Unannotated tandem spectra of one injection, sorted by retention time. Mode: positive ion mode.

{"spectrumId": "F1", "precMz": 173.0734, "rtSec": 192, "mz_values": [99.0049, 102.9699, 131.0822, 143.0697, 149.0184, 149.9975, 152.0754, 155.0640, 162.0066, 167.9457], "intensity_values": [38, 38, 40, 35, 40, 38, 100, 43, 90, 48]}

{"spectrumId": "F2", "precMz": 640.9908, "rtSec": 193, "mz_values": [120.0872, 235.0163, 255.0303, 256.0580, 473.0801, 475.9936, 512.0387, 564.4420, 602.0242, 637.9109], "intensity_values": [68, 100, 72, 58, 72, 52, 60, 52, 68, 64]}

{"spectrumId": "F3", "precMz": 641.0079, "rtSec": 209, "mz_values": [154.9342, 307.1337, 329.0256, 393.9921, 397.4862, 436.9993, 483.0138, 483.2946, 520.8878, 641.0080], "intensity_values": [33, 32, 31, 27, 28, 27, 24, 26, 32, 100]}

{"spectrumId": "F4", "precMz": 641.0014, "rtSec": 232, "mz_values": [249.9957, 261.0239, 300.9354, 330.8546, 349.1500, 415.1043, 429.4657, 458.4600, 519.4797, 547.1187], "intensity_values": [65, 88, 100, 76, 76, 68, 68, 79, 76, 68]}

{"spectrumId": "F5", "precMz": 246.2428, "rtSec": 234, "mz_values": [102.0914, 128.0259, 135.0015, 181.0076, 200.9772, 207.0141, 223.0996, 227.7860, 235.0931, 246.2405], "intensity_values": [7, 9, 7, 8, 9, 6, 7, 8, 7, 100]}

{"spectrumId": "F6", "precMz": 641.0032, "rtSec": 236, "mz_values": [236.9877, 252.9938, 291.0768, 292.9975, 298.0296, 366.1456, 472.5406, 544.1865, 638.7980, 641.0096], "intensity_values": [62, 50, 62, 44, 52, 45, 55, 50, 44, 100]}

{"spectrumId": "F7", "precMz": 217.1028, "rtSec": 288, "mz_values": [97.0633, 146.9986, 164.9990, 173.0783, 181.8595, 183.0190, 183.1170, 217.1060], "intensity_values": [5, 11, 10, 7, 8, 12, 7, 100]}

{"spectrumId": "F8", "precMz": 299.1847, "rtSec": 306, "mz_values": [101.0299, 141.1094, 154.9985, 183.1003, 210.9725, 214.0200, 239.0283, 283.1502, 297.2386, 299.1824], "intensity_values": [6, 5, 6, 6, 6, 7, 6, 7, 11, 100]}

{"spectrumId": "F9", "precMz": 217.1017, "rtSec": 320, "mz_values": [156.0059, 165.0025, 180.0157, 199.0931, 217.1029], "intensity_values": [12, 10, 12, 11, 100]}

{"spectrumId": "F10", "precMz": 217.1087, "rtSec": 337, "mz_values": [101.0230, 101.9825, 115.9993, 160.0091, 165.0111, 170.0185, 176.0728, 178.0984, 182.0573, 199.0815], "intensity_values": [44, 69, 64, 62, 42, 100, 38, 51, 76, 47]}

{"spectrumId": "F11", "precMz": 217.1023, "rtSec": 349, "mz_values": [92.8998, 102.0897, 105.0232, 116.9805, 133.9451, 137.0572, 165.0072, 181.1199, 195.0780, 217.1036], "intensity_values": [7, 7, 9, 6, 9, 6, 6, 11, 8, 100]}

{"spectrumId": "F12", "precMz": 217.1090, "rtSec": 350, "mz_values": [98.9736, 111.0195, 158.0846, 181.0603, 191.0213, 192.9991, 201.1433, 203.1143, 207.0562, 217.1057], "intensity_values": [5, 11, 5, 6, 7, 7, 8, 7, 7, 100]}

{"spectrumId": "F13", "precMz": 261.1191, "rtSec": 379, "mz_values": [150.9746, 183.0241, 191.9788, 203.0977, 219.0183, 225.0243, 238.9894, 245.1606, 259.1625], "intensity_values": [100, 50, 69, 81, 69, 78, 78, 69, 91]}

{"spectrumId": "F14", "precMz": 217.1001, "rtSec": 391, "mz_values": [149.0139, 152.8947, 177.9534, 192.9999], "intensity_values": [75, 57, 100, 89]}

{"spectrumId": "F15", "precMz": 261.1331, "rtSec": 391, "mz_values": [112.9955, 204.9553, 222.9395, 231.0590, 233.0714, 237.0551, 245.0636, 247.0223, 261.1310], "intensity_values": [7, 10, 6, 10, 11, 7, 9, 5, 100]}

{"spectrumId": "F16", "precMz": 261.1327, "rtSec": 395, "mz_values": [137.0670, 159.0121, 182.0332, 205.0410, 206.0257, 225.0514, 259.2876, 261.1317], "intensity_values": [5, 13, 11, 6, 5, 6, 9, 100]}

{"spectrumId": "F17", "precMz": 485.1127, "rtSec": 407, "mz_values": [89.0618, 125.0239, 149.9960, 157.0209, 193.0416, 209.0310, 395.2513, 398.9781, 444.1865, 485.1071], "intensity_values": [7, 9, 11, 10, 10, 8, 8, 12, 8, 100]}

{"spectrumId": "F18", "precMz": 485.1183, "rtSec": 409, "mz_values": [171.0135, 225.0669, 227.0386, 350.1626, 383.6567, 404.3730, 409.9076, 428.2459, 460.0799, 485.1115], "intensity_values": [9, 14, 8, 11, 9, 8, 9, 8, 16, 100]}

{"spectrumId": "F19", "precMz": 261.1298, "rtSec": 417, "mz_values": [161.0697, 203.8777, 261.1309], "intensity_values": [10, 5, 100]}

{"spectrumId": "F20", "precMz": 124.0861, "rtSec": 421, "mz_values": [83.0610, 113.0421, 124.0884], "intensity_values": [8, 12, 100]}

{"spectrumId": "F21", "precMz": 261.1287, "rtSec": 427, "mz_values": [124.0861, 186.1361, 198.9975, 207.9426, 212.0341, 261.1284], "intensity_values": [6, 12, 6, 6, 13, 100]}

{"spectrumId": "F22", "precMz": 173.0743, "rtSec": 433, "mz_values": [97.0280, 122.0200, 173.0766], "intensity_values": [8, 10, 100]}

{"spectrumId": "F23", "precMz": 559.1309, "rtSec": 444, "mz_values": [281.2731, 284.9872, 323.1961, 333.1638, 362.0351, 371.1071, 417.2513, 557.3314, 557.5521, 559.1349], "intensity_values": [10, 7, 7, 8, 10, 8, 7, 17, 7, 100]}

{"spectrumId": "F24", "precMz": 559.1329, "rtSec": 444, "mz_values": [177.1155, 223.0640, 225.0428, 227.0381, 282.2858, 357.0677, 373.1000, 407.2041, 448.1138, 559.1305], "intensity_values": [3, 4, 4, 6, 3, 4, 11, 4, 4, 100]}

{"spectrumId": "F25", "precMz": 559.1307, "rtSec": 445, "mz_values": [75.0436, 223.0605, 357.0716, 371.0988, 373.0954, 374.0967, 401.3097, 557.0947, 557.2594, 559.1295], "intensity_values": [3, 3, 5, 5, 10, 3, 3, 3, 3, 100]}

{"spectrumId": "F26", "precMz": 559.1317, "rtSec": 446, "mz_values": [209.0133, 243.2227, 299.0612, 337.1189, 355.0695, 358.0685, 373.1021, 513.2883, 556.7913, 559.1335], "intensity_values": [3, 3, 4, 4, 4, 4, 8, 5, 3, 100]}

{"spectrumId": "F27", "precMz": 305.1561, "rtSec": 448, "mz_values": [123.0770, 183.0356, 193.0814, 216.8743, 279.0749, 284.6928, 303.1380, 305.1591], "intensity_values": [13, 7, 7, 7, 8, 5, 11, 100]}

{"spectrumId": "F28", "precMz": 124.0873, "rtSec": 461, "mz_values": [123.0903, 123.9633, 124.0872, 124.1681], "intensity_values": [11, 2, 100, 5]}

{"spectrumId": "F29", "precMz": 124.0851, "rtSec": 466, "mz_values": [123.0706, 123.0949, 124.0379, 124.0576, 124.0863], "intensity_values": [7, 11, 3, 3, 100]}

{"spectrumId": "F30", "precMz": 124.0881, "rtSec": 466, "mz_values": [81.0660, 83.0570, 124.0867], "intensity_values": [4, 4, 100]}

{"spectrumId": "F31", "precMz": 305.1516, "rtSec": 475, "mz_values": [82.0290, 95.0495, 151.0378, 167.9942, 176.0634, 239.9126, 303.1362, 303.1657], "intensity_values": [100, 63, 53, 55, 45, 45, 45, 45]}

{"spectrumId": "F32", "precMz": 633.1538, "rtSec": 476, "mz_values": [223.0652, 283.0504, 357.0728, 359.0478, 371.1063, 372.0964, 372.1226, 373.1015, 631.4409, 633.1514], "intensity_values": [5, 5, 5, 4, 5, 6, 4, 7, 4, 100]}

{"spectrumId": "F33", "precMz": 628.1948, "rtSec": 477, "mz_values": [223.0694, 224.0663, 225.0435, 285.0127, 299.0606, 355.0693, 371.1070, 372.1103, 373.0949, 445.1195], "intensity_values": [60, 22, 32, 54, 40, 43, 100, 51, 31, 38]}

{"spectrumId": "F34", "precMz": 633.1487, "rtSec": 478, "mz_values": [223.0613, 225.0583, 299.0554, 355.0681, 357.0662, 371.1084, 372.1039, 373.1003, 374.0977, 633.1475], "intensity_values": [8, 5, 6, 5, 5, 5, 3, 10, 4, 100]}

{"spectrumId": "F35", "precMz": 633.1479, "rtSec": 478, "mz_values": [166.0901, 223.0663, 357.0807, 361.0214, 371.1014, 372.0999, 373.1025, 374.0915, 376.8570, 633.1470], "intensity_values": [3, 3, 3, 4, 4, 4, 8, 4, 4, 100]}

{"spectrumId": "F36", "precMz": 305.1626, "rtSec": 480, "mz_values": [107.0725, 195.0656, 212.2313, 222.9144, 253.9184, 270.8795, 303.1323, 303.2372, 305.1617], "intensity_values": [11, 5, 6, 6, 6, 4, 7, 6, 100]}

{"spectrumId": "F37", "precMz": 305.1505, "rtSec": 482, "mz_values": [91.0442, 225.1308, 258.8629, 289.1438], "intensity_values": [92, 68, 100, 76]}

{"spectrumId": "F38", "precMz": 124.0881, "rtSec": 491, "mz_values": [123.0938, 123.2848, 123.9644, 124.0870], "intensity_values": [15, 3, 2, 100]}

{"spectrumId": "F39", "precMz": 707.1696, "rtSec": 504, "mz_values": [223.0649, 281.0474, 301.0523, 371.1001, 373.1023, 431.0757, 447.1140, 695.5325, 704.6127, 707.1671], "intensity_values": [7, 5, 6, 6, 18, 6, 13, 5, 7, 100]}

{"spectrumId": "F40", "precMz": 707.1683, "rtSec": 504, "mz_values": [223.0655, 224.0638, 286.0062, 298.0650, 355.0659, 371.1022, 372.1043, 373.1004, 447.1104, 707.1684], "intensity_values": [6, 3, 4, 3, 6, 5, 5, 13, 5, 100]}

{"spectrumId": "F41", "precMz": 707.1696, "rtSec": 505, "mz_values": [225.0386, 285.0057, 300.0687, 372.1000, 445.1057, 447.1143, 628.1061, 704.2811, 704.5533, 707.1699], "intensity_values": [5, 3, 4, 6, 4, 6, 4, 4, 4, 100]}

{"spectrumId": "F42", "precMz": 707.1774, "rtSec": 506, "mz_values": [108.0889, 224.0612, 266.9955, 287.0173, 299.0595, 371.0913, 372.1060, 373.1035, 544.9644, 707.1717], "intensity_values": [6, 6, 7, 6, 6, 6, 7, 10, 8, 100]}

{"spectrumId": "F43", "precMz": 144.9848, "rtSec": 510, "mz_values": [103.9632, 121.9652, 122.9669, 123.9674, 131.9604], "intensity_values": [7, 100, 5, 5, 11]}

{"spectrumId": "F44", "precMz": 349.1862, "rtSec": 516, "mz_values": [106.0206, 149.0213, 282.2818, 347.1868, 349.1833], "intensity_values": [6, 8, 5, 9, 100]}

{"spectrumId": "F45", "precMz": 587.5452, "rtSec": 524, "mz_values": [159.0646, 162.9119, 253.1600, 281.2841, 309.3270, 319.8608, 525.9687, 558.0182, 585.4168, 587.5526], "intensity_values": [7, 7, 8, 7, 10, 7, 9, 11, 8, 100]}

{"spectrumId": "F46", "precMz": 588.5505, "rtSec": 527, "mz_values": [233.1852, 250.8895, 281.0009, 307.1786, 455.9853, 475.1720, 584.6293, 585.4537, 586.4413, 588.5455], "intensity_values": [15, 17, 15, 21, 15, 12, 14, 19, 17, 100]}

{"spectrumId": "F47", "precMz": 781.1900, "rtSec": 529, "mz_values": [225.0638, 233.1761, 257.1729, 297.0824, 325.8889, 336.0191, 355.0641, 371.0968, 446.1247, 777.2519], "intensity_values": [64, 71, 64, 62, 64, 70, 93, 100, 77, 73]}

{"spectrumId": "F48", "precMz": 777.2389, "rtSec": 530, "mz_values": [113.1319, 225.0420, 226.0425, 281.0570, 297.0781, 299.0569, 355.0737, 371.0971, 373.0989, 374.0822], "intensity_values": [34, 58, 42, 38, 35, 54, 100, 63, 50, 44]}

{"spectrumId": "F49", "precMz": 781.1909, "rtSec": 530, "mz_values": [101.0952, 224.0715, 287.0027, 300.0580, 301.0703, 355.0578, 356.0721, 371.0958, 373.1018, 781.1839], "intensity_values": [8, 8, 6, 6, 5, 5, 5, 5, 6, 100]}

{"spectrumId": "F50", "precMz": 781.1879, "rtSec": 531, "mz_values": [175.1356, 301.0575, 355.0555, 357.0664, 361.0261, 371.1006, 373.1007, 446.1172, 699.5167, 781.1851], "intensity_values": [11, 9, 9, 7, 10, 15, 18, 9, 9, 100]}

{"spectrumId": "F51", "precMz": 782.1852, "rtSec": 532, "mz_values": [173.0794, 295.8364, 301.0565, 328.2512, 357.0633, 430.0903, 707.5088, 744.1268, 751.8842, 782.1879], "intensity_values": [21, 19, 26, 21, 21, 21, 29, 19, 29, 100]}

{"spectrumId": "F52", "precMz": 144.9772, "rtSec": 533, "mz_values": [121.9657, 131.9564], "intensity_values": [100, 7]}

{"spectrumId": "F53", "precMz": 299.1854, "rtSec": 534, "mz_values": [116.0592, 182.0878, 240.2238, 256.9141, 265.1767, 270.2050, 271.1394, 297.1454, 299.1831], "intensity_values": [7, 9, 6, 7, 6, 6, 9, 13, 100]}

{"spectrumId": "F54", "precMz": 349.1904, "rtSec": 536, "mz_values": [151.0943, 215.0512, 282.8297, 347.1909, 347.2838, 349.1870], "intensity_values": [7, 9, 6, 12, 5, 100]}

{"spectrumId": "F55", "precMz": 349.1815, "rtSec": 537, "mz_values": [105.0491, 151.1373, 224.1338, 288.0998, 347.1749, 349.1861], "intensity_values": [5, 4, 8, 6, 7, 100]}

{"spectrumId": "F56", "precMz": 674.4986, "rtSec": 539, "mz_values": [99.1172, 175.1473, 232.1279, 277.7329, 284.8059, 392.3919, 440.3889, 447.3519, 456.8068, 674.4960], "intensity_values": [9, 9, 12, 15, 8, 8, 8, 9, 8, 100]}

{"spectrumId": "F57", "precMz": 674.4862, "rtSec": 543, "mz_values": [81.0378, 115.0753, 141.1617, 183.2040, 336.9884, 524.2148, 538.6603, 581.8994, 646.6425, 674.4942], "intensity_values": [9, 13, 9, 11, 9, 10, 10, 11, 10, 100]}

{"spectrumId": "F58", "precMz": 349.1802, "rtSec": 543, "mz_values": [181.0818, 271.0997, 287.1060, 289.1398, 347.1752], "intensity_values": [73, 95, 82, 86, 100]}

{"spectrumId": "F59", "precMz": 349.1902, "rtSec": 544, "mz_values": [168.9997, 178.9966, 207.0199, 215.9658, 233.1181, 252.1233, 347.1817], "intensity_values": [62, 47, 57, 85, 47, 60, 100]}

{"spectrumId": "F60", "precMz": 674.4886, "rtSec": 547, "mz_values": [175.1296, 284.8106, 375.3407, 445.3044, 499.3462, 504.9447, 619.3536, 672.1094, 672.5336, 674.4916], "intensity_values": [9, 8, 10, 13, 10, 8, 8, 16, 10, 100]}

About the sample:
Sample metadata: blank injection
